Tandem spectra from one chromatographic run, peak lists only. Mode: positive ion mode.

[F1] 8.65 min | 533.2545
Mid-size peaks (5 to 30%): [531.3482,519.2240,517.2565,505.2543,502.2341,501.2168,500.2205,489.2539,487.2591,485.2056,473.2355,472.1906,471.2502,455.2311,249.1419]
Big peaks (over 30%): [533.2545,516.2462,515.2443]

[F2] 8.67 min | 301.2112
Small peaks (up to 5%): [299.3156,283.1868,277.2607,275.2592,259.2593,255.9304,220.2138,209.9606,187.1775,137.1311,116.0648,111.0828,103.0769,95.0830]
Mid-size peaks (5 to 30%): [257.2473,240.2403]
Big peaks (over 30%): [301.2126,258.2519]

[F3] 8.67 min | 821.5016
Mid-size peaks (5 to 30%): [819.4866,817.5053,806.5366,777.4720,737.4338,565.2543,536.2205,498.3107,497.3070,471.7314,421.3062,379.3161,347.1839,301.2047,287.1560,255.1414,207.0981]
Big peaks (over 30%): [821.5053]

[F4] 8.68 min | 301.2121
Small peaks (up to 5%): [299.3184,276.2626,266.2019,259.2542,258.2153,249.1779,244.1082,241.2469,239.2443,205.0240,138.1339,131.0825,112.1257,111.1185]
Mid-size peaks (5 to 30%): [257.2484,240.2391]
Big peaks (over 30%): [301.2121,258.2517]

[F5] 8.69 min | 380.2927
Small peaks (up to 5%): [378.2975,377.2916,362.3100,338.3051,338.1483,337.3055,332.8079,331.2112,313.2039,297.0954,296.2590,296.1947,295.1941,277.1730,254.2109,243.1296,130.0659]
Big peaks (over 30%): [380.2931]

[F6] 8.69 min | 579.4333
Small peaks (up to 5%): [577.2858,494.2605,458.3753,413.8267,364.2712,325.1623,313.2049,303.2228,284.2865,249.1214,209.0417,191.1851]
Mid-size peaks (5 to 30%): [577.4032,577.3566,576.3495,302.2136]
Big peaks (over 30%): [579.4333,301.2114]

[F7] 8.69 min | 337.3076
Mid-size peaks (5 to 30%): [335.2836,335.2567,313.2034,295.1960,294.7058,285.2216,276.7177,276.2165,258.2636,257.2429,227.1972,197.0832,181.1574,137.0996,135.1167,109.1011,98.1188]
Big peaks (over 30%): [337.3085]

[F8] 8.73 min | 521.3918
Small peaks (up to 5%): [519.3281,518.3479,504.5736,503.3784,452.7882,451.0873,441.3423,419.3210,401.4219,375.2655,356.2809,346.2635,270.3143,190.0499,151.0733,145.0172,93.0733]
Big peaks (over 30%): [521.3906]

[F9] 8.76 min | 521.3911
Mid-size peaks (5 to 30%): [504.3189,501.4268,493.3927,483.0454,479.3470,475.4208,419.3330,393.8024,346.2731,345.2924,340.6740,335.2881,252.1552,209.1104,187.0193,143.1514,111.0470]
Big peaks (over 30%): [521.3920]

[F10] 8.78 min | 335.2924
Small peaks (up to 5%): [333.3343,333.2046,332.3215,317.2232,313.2119,312.1034,303.1048,287.1932,277.1805,165.1675]
Mid-size peaks (5 to 30%): [333.2719,333.2416,235.1646,135.1120,105.0810]
Big peaks (over 30%): [335.2926]

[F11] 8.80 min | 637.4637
Mid-size peaks (5 to 30%): [635.4639,634.7101,594.4386,593.4388,566.2535,565.2448,547.5015,535.3959,474.9271,391.7520,387.1840,338.2470,299.2915,233.1728,226.9506,197.0748,146.0763]
Big peaks (over 30%): [637.4655]

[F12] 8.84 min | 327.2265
Small peaks (up to 5%): [325.1748,296.8998,284.2937,247.2359,227.0951,215.9522,178.1111,167.1454,135.1305,126.1062,125.1381]
Mid-size peaks (5 to 30%): [324.3266,279.2241,266.2538,248.2443,139.1086]
Big peaks (over 30%): [327.2264,325.3295]

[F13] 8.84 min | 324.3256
Small peaks (up to 5%): [199.1714,195.1739,185.1556,177.1722,151.1518,150.1405,135.1143,121.0969]
Mid-size peaks (5 to 30%): [321.2101,284.2954,283.2615,265.2513,247.2412,181.1600,157.1178,149.1357,125.1091]
Big peaks (over 30%): [324.3260]

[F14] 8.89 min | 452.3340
Small peaks (up to 5%): [246.1524,178.1723]
Mid-size peaks (5 to 30%): [449.3139,411.2427,404.0950,384.3658,339.2069,321.3229,315.1559,305.2571,283.1837,263.2351,235.2074,207.1298,160.9742,131.0712,98.1070]
Big peaks (over 30%): [452.3314]

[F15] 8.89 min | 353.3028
Mid-size peaks (5 to 30%): [351.1664,331.3022,314.3050,307.3086,297.1745,296.1153,291.2754,283.1904,207.1821,195.0851,181.0825,167.1455,149.1400,140.1105,136.1203,111.0808,95.0889]
Big peaks (over 30%): [353.3040]

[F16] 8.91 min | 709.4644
Small peaks (up to 5%): [707.4762,705.4168,667.4225,569.7120,547.4480,431.2742,381.2502,350.2848,263.1250,257.0906,229.0789,166.0869,146.1051,139.0405,121.0684]
Mid-size peaks (5 to 30%): [707.4091,706.4731]
Big peaks (over 30%): [709.4633]

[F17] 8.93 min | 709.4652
Small peaks (up to 5%): [707.5164,707.4615,706.8058,669.4194,668.4260,667.4163,595.8765,475.3388,397.3217,397.2686,378.2753,361.2876,339.1478,314.1387,299.0985,211.1474,165.0139]
Big peaks (over 30%): [709.4644]

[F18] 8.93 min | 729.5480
Small peaks (up to 5%): [726.5457,726.4376,653.4330,504.3641,431.3113,375.3276,274.1896,190.1269,178.1190]
Mid-size peaks (5 to 30%): [727.4571,726.5940,726.4867,712.3459,619.3799,425.2813,397.3279,265.1660]
Big peaks (over 30%): [729.5476]

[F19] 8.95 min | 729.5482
Small peaks (up to 5%): [683.4125,682.7745,680.3585,602.8099,554.7666,553.4689,552.4579,511.2935,406.3060,386.7531,381.1103,362.2870,357.2737,314.1317,268.1006,261.0757]
Mid-size peaks (5 to 30%): [727.4632]
Big peaks (over 30%): [729.5468]

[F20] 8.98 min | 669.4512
Mid-size peaks (5 to 30%): [667.4061,649.4647,479.3821,467.3660,461.3703,389.2301,385.1729,377.1646,343.2242,338.2024,291.1829,262.9309,262.8470,260.1147,253.1737,236.1417,217.0997]
Big peaks (over 30%): [669.4509]

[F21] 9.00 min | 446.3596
Small peaks (up to 5%): [420.7619]
Mid-size peaks (5 to 30%): [444.3999,444.3607,443.3524,435.9362,381.2974,379.2976,377.1224,368.2877,245.1942,243.9896,199.0408,152.1565,145.1066,135.0748,107.0917,71.9387]
Big peaks (over 30%): [446.3597]

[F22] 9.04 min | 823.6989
Mid-size peaks (5 to 30%): [819.5588,660.3511,540.3354,522.2567,496.1521,479.3140,453.2470,430.2959,430.2464,424.3479,423.2856,419.2823,353.2455,326.1754,305.1425,271.1272,158.9705]
Big peaks (over 30%): [423.3424]

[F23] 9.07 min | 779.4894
Mid-size peaks (5 to 30%): [762.5034,761.4848,598.3828,583.3711,555.9641,551.2867,541.2971,469.2723,407.3226,401.1379,373.1132,355.1374,353.3010,317.1097,313.2689,285.2442,226.9468]
Big peaks (over 30%): [779.4918]

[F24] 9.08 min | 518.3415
Mid-size peaks (5 to 30%): [516.4473,504.8483,500.3399,455.3727,454.3201,432.3878,387.2395,380.1716,293.2083,276.1680,223.2074,222.0671,221.0924,218.0930,209.0709,135.0290]
Big peaks (over 30%): [518.3487,276.0832]

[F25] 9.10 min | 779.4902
Mid-size peaks (5 to 30%): [762.4926,761.4767,652.4207,651.4568,611.4617,583.3456,556.3063,555.3140,541.2974,469.2762,425.2084,416.1504,363.2658,349.2431,302.0977,214.1546,185.0437]
Big peaks (over 30%): [779.4915]

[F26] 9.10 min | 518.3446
Mid-size peaks (5 to 30%): [515.3754,515.3275,500.3305,499.3937,472.3535,441.3813,392.2963,387.2668,290.2609,270.3170,254.0653,243.9406,199.0666,177.1141,173.1371,132.0895]
Big peaks (over 30%): [518.3439,276.0833]

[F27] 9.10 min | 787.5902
Small peaks (up to 5%): [711.1846,661.5077,588.4700,570.2452,493.4782,429.2687,404.7917,313.2828,237.1652,230.0322,111.0515]
Mid-size peaks (5 to 30%): [690.5310,586.7888,494.3894,457.2686,329.2018,159.0785]
Big peaks (over 30%): [787.5921]

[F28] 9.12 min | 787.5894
Mid-size peaks (5 to 30%): [786.0129,785.4991,784.6576,784.6006,774.7765,682.3381,635.3721,449.3219,445.2233,417.0719,371.2288,252.8830,237.1587,233.1819,227.2061,191.1411,159.9656]
Big peaks (over 30%): [787.5884]

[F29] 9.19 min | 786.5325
Mid-size peaks (5 to 30%): [784.5206,783.5511,769.5380,744.5191,742.5491,662.3045,637.5854,612.4905,611.5038,610.5026,572.3224,566.8884,477.3626,473.3142,360.3535,334.2649,142.9372]
Big peaks (over 30%): [786.5302]

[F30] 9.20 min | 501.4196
Mid-size peaks (5 to 30%): [463.3418,457.3226,457.2906,437.2294,431.2159,398.3773,397.3531,365.1676,365.1131,360.2931,345.3479,300.9668,289.2471,231.0741,226.9500,180.1326,158.9617]
Big peaks (over 30%): [501.4210]

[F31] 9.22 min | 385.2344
Mid-size peaks (5 to 30%): [383.4417,383.3438,383.2433,382.3891,382.3239,371.2267,356.1832,319.2207,318.2365,316.2230,315.2251,312.1410,307.1544,288.1142,190.1706,182.0125,138.1359]
Big peaks (over 30%): [385.2346]

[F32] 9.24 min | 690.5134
Mid-size peaks (5 to 30%): [690.5158,688.4393,688.3810,687.4501,516.4893,497.4780,478.4606,430.9228,409.1265,408.2820,270.2848,257.2653,256.2594,252.2689,238.2494]
Big peaks (over 30%): [515.4857,514.4819,496.4711]

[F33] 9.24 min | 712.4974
Mid-size peaks (5 to 30%): [710.4629,709.5425,709.4976,709.3983,505.3612,453.1699,438.8250,397.7224,337.0874,292.2574,272.9518,223.0997,187.1147,165.8100,165.0906,155.1069]
Big peaks (over 30%): [712.4965,536.4620]

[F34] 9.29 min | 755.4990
Mid-size peaks (5 to 30%): [741.5657,737.5195,711.3755,695.5077,660.2637,566.2642,564.4537,486.3063,447.1489,439.2969,300.1255,281.2645,231.0897,226.9551,201.0369,158.9729,150.0991]
Big peaks (over 30%): [755.5009]

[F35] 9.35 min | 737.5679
Mid-size peaks (5 to 30%): [735.6780,708.4735,560.4462,475.2086,376.2921,376.1146,371.1557,349.2389,334.1414,287.1559,285.2400,251.1924,241.0639,226.9451,220.1842,219.1739,185.1299]
Big peaks (over 30%): [737.5687]

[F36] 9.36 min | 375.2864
Small peaks (up to 5%): [373.2091,359.0966,353.2334,331.2589,322.3256,295.1805,288.9595,271.9727,180.9456,179.0098,174.0754,169.1013,158.9676,157.1042,155.0672]
Mid-size peaks (5 to 30%): [116.1161,113.0992]
Big peaks (over 30%): [375.2878]

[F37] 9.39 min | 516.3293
Mid-size peaks (5 to 30%): [513.9661,513.3564,513.1993,499.3211,447.3383,377.2893,342.1714,275.0700,274.0680,258.0619,206.0413,195.2129,188.1045,162.0137,123.1181,105.0728]
Big peaks (over 30%): [516.3290,219.0497]

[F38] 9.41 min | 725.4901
Mid-size peaks (5 to 30%): [723.5708,723.4830,723.1445,722.1412,707.4756,687.4333,681.3568,671.5148,644.2009,592.4537,564.4588,441.2895,377.1223,350.2249,331.2841,289.1523,192.1878]
Big peaks (over 30%): [725.4927]

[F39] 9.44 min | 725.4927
Small peaks (up to 5%): [690.4662,685.4444,657.3592,611.4585,610.4704,491.2687,471.2684,383.3022,368.9769,361.3225,335.2417,310.2310]
Mid-size peaks (5 to 30%): [593.4533,592.4570,564.4592,382.3128,334.2399]
Big peaks (over 30%): [725.4891]

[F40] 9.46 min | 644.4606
Small peaks (up to 5%): [640.4792,628.4440,609.9164,457.3502,432.3664,422.3397,331.1614,322.2509,279.2086]
Mid-size peaks (5 to 30%): [642.9279,642.4257,626.4418,475.3425,431.3596,420.3284,248.1282]
Big peaks (over 30%): [644.4604,419.3267]

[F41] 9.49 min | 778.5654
Mid-size peaks (5 to 30%): [760.5479,604.5501,585.5219,584.5211,566.5121,419.3113,360.3273,326.2682,309.2686,300.2908,283.2945,264.2693,258.2310,186.9868]
Big peaks (over 30%): [778.5657,603.5442,602.5336,282.2766]

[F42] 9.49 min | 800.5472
Mid-size peaks (5 to 30%): [696.7723,649.4504,626.5164,625.5242,581.3762,572.3466,515.2748,460.2388,458.3322,455.3452,441.2983,411.3469,365.3259,232.1434,209.0156,149.0547]
Big peaks (over 30%): [800.5483,624.5148]

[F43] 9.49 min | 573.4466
Mid-size peaks (5 to 30%): [571.4182,571.3076,570.3142,557.4135,549.2653,520.2454,509.3780,503.2740,474.2459,349.1756,318.1552,306.2937,260.8763,198.1882,191.1794,158.9652,130.9480]
Big peaks (over 30%): [573.4468]

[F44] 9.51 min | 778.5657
Mid-size peaks (5 to 30%): [694.4242,602.5944,567.5247,469.2795,302.2613,300.2867,283.2841,265.2516,264.2627,252.2690,149.1319]
Big peaks (over 30%): [778.5668,603.5408,602.5344,585.5266,584.5253,566.5190,282.2796]

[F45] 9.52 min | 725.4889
Big peaks (over 30%): [725.4905,722.4938,657.3611,614.9750,609.4743,563.4747,562.8781,465.2226,447.3003,435.2930,431.3034,371.1062,344.2324,291.2447,287.9087,261.2271,226.9585,163.1123]

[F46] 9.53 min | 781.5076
Mid-size peaks (5 to 30%): [779.5723,778.5646,694.4221,604.5457,603.5395,597.3603,585.5240,584.5211,566.5115,541.2988,469.2760,385.1793,282.2787,266.2491,264.2705]
Big peaks (over 30%): [781.5063,693.4189,602.5346]

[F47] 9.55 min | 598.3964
Mid-size peaks (5 to 30%): [596.4210,596.3833,595.2901,535.3309,529.8284,529.3933,417.2321,383.0591,369.2486,302.1835,285.2403,275.2418,237.8424,226.9526,183.2230,105.0706]
Big peaks (over 30%): [598.3952,595.3757]

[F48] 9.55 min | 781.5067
Mid-size peaks (5 to 30%): [779.5670,778.5646,763.4907,761.5596,694.4201,693.4163,604.5367,585.5275,584.5217,566.5140,555.3101,541.2913,469.2733,282.2775,264.2687]
Big peaks (over 30%): [781.5055,603.5364,602.5328]

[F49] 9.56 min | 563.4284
Small peaks (up to 5%): [561.4080,399.1919,169.0417,105.0828]
Mid-size peaks (5 to 30%): [561.3704,560.3835,532.8651,470.3224,410.7827,353.1771,323.2264,311.2200,285.2387,284.2993,218.0833,158.9643,121.1077]
Big peaks (over 30%): [563.4264]

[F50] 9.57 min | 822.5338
Mid-size peaks (5 to 30%): [765.5016,762.5034,666.5211,650.3868,649.3671,597.3000,596.2986,566.2912,525.2339,509.2607,425.7735,420.2696,375.2538,240.0666,215.1453,175.9526,159.0026]
Big peaks (over 30%): [822.5281]

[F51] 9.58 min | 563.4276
Small peaks (up to 5%): [560.3686,560.0388,559.8458,529.8334,529.3480,426.2425,335.2503,229.1392,109.0221,107.0816,97.0688]
Mid-size peaks (5 to 30%): [561.4118,400.3904,311.2230,275.1958,261.2220,207.1095]
Big peaks (over 30%): [563.4280]

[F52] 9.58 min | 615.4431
Small peaks (up to 5%): [612.5167,598.4933,565.8849,542.1357,482.2586,477.2250,242.1623,220.9350,157.0938]
Mid-size peaks (5 to 30%): [613.4512,613.3395,600.3840,565.8187,275.1034,272.0912,204.1614,197.0524]
Big peaks (over 30%): [615.4445]

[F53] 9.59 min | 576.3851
Mid-size peaks (5 to 30%): [574.3453,573.4018,491.4810,488.1071,467.8102,403.2949,402.3002,358.2639,302.2598,232.1223,229.0548,205.1180,196.0730,129.0872,110.1075]
Big peaks (over 30%): [576.3835,574.4501,573.4502]

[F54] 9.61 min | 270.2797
Mid-size peaks (5 to 30%): [254.8714,230.2191,226.1527,223.2130,195.1740,183.1047,168.1402,149.1302,128.1077,119.0123]
Big peaks (over 30%): [270.2792]

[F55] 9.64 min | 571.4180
Mid-size peaks (5 to 30%): [569.4053,568.8627,568.3794,556.6722,443.3568,374.3148,371.3020,363.2124,333.1822,300.0739,299.2883,228.0020,219.0608,156.9868,133.0863,132.0894]
Big peaks (over 30%): [571.4178,569.3085]

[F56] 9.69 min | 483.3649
Mid-size peaks (5 to 30%): [481.4529,481.3613,480.5479,480.3266,465.5289,353.0957,304.2703,297.2465,281.2345,253.2219,203.0341,201.0611,174.0992,172.1015,165.0909,140.0870]
Big peaks (over 30%): [483.3651,481.2638]

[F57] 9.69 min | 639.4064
Mid-size peaks (5 to 30%): [637.4671,637.3052,636.4791,636.1487,628.3784,623.1459,591.3095,569.3167,537.2629,489.3086,333.2731,332.2672,280.1874,259.0829,215.1138,188.1100]
Big peaks (over 30%): [639.4034,329.2407]

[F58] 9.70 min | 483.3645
Mid-size peaks (5 to 30%): [481.5575,481.4534,481.3541,480.5483,480.4525,465.3309,442.3203,441.3176,397.1387,380.2920,247.0967,235.1447,177.1540,156.1826,135.1123,111.1188]
Big peaks (over 30%): [483.3643,481.2646]

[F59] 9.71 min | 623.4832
Mid-size peaks (5 to 30%): [621.4476,621.4080,587.4162,549.4160,531.4031,508.4008,476.3296,451.3394,433.3279,388.3528,310.2188,297.1372,264.1728,165.0758,144.0869,109.0702]
Big peaks (over 30%): [623.4844,475.3374]

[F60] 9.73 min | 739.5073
Mid-size peaks (5 to 30%): [737.5030,737.4872,633.1624,625.4813,624.4843,606.4642,588.4688,580.4797,578.4752,562.4749,561.4589,481.2962,448.5308,193.1248,178.1087,164.0569,117.0921]
Big peaks (over 30%): [739.5087]

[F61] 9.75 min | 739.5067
Small peaks (up to 5%): [735.4042,667.2408,625.4839,615.5020,578.4749,467.2618,348.2498,285.2446,214.1365]
Mid-size peaks (5 to 30%): [737.5165,606.4720,579.4656,562.4542,561.4501,387.2791,351.2565,288.9289]
Big peaks (over 30%): [739.5079]

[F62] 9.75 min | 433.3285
Mid-size peaks (5 to 30%): [431.3172,431.2628,414.3502,397.3490,395.3240,386.3475,386.2244,377.3194,349.0971,294.9513,269.1833,243.1788,239.2563,215.1775,173.1313,125.1318]
Big peaks (over 30%): [433.3264,226.9521]

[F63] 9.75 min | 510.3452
Mid-size peaks (5 to 30%): [508.7578,508.5826,508.5417,508.3352,507.4860,507.3227,499.3526,467.3576,442.8723,441.3330,215.0986,186.8941,177.0897,169.1685,166.0918,97.1040,89.0622]
Big peaks (over 30%): [510.3441]

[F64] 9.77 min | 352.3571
Small peaks (up to 5%): [349.1805]
Mid-size peaks (5 to 30%): [350.2782,350.1804,318.3181,318.1690,313.2958,312.0324,311.1541,269.0984,219.1780,189.0032,184.9889,165.1595,156.1371,142.1221,129.0734,111.0952]
Big peaks (over 30%): [352.3579]

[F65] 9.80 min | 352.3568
Small peaks (up to 5%): [350.2785,198.1881,109.1010]
Mid-size peaks (5 to 30%): [350.1797,313.8741,311.2913,311.1544,303.2534,302.2146,282.2830,241.2214,240.2240,172.1743,153.1278,135.1142,133.1021,125.1357]
Big peaks (over 30%): [352.3564]

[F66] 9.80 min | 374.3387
Small peaks (up to 5%): [360.2780,311.3028,122.0998,79.0085]
Mid-size peaks (5 to 30%): [371.2016,333.2796,331.2227,328.3493,306.9035,226.9659,200.1543,162.1730,152.0461,105.0684]
Big peaks (over 30%): [374.3404]

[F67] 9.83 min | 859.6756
Mid-size peaks (5 to 30%): [857.5092,856.2515,592.8301,584.9240,559.6909,523.6014,522.5887,474.3186,459.3373,449.3486,443.3405,442.3365,437.0972,398.0883,369.2416,327.1501,217.0916]
Big peaks (over 30%): [441.3334]

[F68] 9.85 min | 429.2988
Small peaks (up to 5%): [427.2852,426.3209,426.2870,392.2920,310.6882,225.2216,195.1351,158.9830,143.0850]
Mid-size peaks (5 to 30%): [427.3631,427.2444,311.2899,226.9492,158.9629,157.1064,152.8081,143.1398]
Big peaks (over 30%): [429.2989]

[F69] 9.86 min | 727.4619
Mid-size peaks (5 to 30%): [725.5701,678.7975,664.4280,611.4658,599.4729,594.4643,592.4638,564.4591,468.2699,336.2497,335.2402,330.2423,260.1314,256.2682,252.8831,251.2022]
Big peaks (over 30%): [727.4655,725.4916]

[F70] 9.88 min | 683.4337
Mid-size peaks (5 to 30%): [681.5394,680.6105,679.4747,661.3929,613.3314,503.3047,461.3619,407.1162,391.2064,385.3566,328.0987,307.1649,251.1596,250.2467,244.1419,175.1352,121.0639]
Big peaks (over 30%): [683.4355]

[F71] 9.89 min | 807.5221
Mid-size peaks (5 to 30%): [803.4437,790.5192,789.5082,639.3995,598.3676,570.3518,497.3032,471.2093,463.7204,443.1832,385.1859,377.2627,373.1115,313.2738,185.0411]
Big peaks (over 30%): [807.5231,569.3201,301.0863]

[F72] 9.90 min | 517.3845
Small peaks (up to 5%): [161.0925]
Mid-size peaks (5 to 30%): [514.4254,514.3170,499.8637,461.7083,457.3651,441.3214,430.9183,391.1173,315.1799,312.9296,289.1827,240.0419,232.1432,226.9516,176.1111,111.1141]
Big peaks (over 30%): [517.3833]

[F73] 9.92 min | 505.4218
Small peaks (up to 5%): [492.2045,487.3858,437.2194,388.8615,268.2961,262.2571,251.1292,217.8572,203.1047,184.8884,169.1039,107.9730]
Mid-size peaks (5 to 30%): [503.3523,503.3035,466.3474,463.3053,232.9781]
Big peaks (over 30%): [505.4220]

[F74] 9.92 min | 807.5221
Mid-size peaks (5 to 30%): [805.5484,805.5020,804.5318,712.4354,681.4445,680.4474,679.4321,625.3898,583.3407,570.3348,556.3144,498.3058,497.3080,377.2675,373.1098,185.0395]
Big peaks (over 30%): [807.5175,569.3275]

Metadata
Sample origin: Cyanobacteria
Acquired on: maXis
Preparation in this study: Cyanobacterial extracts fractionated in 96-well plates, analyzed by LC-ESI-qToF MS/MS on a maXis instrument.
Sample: method: LC-ESI-qToF MS/MS, maXis
Data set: Cyanobacteria
Accession: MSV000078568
